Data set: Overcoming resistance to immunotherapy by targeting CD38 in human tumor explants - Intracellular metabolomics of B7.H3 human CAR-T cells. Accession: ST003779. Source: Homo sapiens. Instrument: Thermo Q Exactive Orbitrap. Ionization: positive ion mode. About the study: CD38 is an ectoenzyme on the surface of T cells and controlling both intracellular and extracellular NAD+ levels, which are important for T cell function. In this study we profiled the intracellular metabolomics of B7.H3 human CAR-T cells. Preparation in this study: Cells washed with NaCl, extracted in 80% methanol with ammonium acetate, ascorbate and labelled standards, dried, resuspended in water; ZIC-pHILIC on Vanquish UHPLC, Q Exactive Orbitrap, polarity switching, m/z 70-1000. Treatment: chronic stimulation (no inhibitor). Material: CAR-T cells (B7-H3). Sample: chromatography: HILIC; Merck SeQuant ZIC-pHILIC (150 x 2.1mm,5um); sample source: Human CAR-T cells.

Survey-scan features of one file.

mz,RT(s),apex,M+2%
117.076,554,3.8e5,-
112.112,554,3.5e5,-
74.060,554,3.4e5,-
255.109,554,3.3e5,-
214.033,554,3.1e5,-
201.087,554,2.9e5,-
155.082,554,2.9e5,-
188.103,554,2.7e5,-
385.136,554,2.6e5,-
716.026,554,2.5e5,-
437.157,554,2.4e5,-
223.072,554,2.2e5,-
229.119,556,1.9e6,-
125.071,556,1.7e6,-
102.055,556,1.3e6,-
201.135,556,1.3e6,-
137.071,556,8.6e5,-
111.056,556,8.3e5,-
112.087,556,7.3e5,-
95.061,556,6.4e5,-
86.097,556,6.3e5,-
211.019,556,6.0e5,-
130.089,556,5.1e5,-
197.092,556,5.0e5,-
166.098,556,4.6e5,-
241.155,556,3.2e5,-
211.119,556,3.0e5,-
143.082,556,2.9e5,-
130.066,556,2.7e5,-
244.081,556,2.6e5,-
182.033,556,2.3e5,-
153.066,557,8.6e5,-
213.088,557,5.9e5,-
130.043,557,5.8e5,-
435.159,557,4.5e5,-
130.041,557,4.0e5,-
119.090,557,3.7e5,-
232.101,557,2.9e5,-
210.088,557,2.3e5,-
139.087,557,2.3e5,-
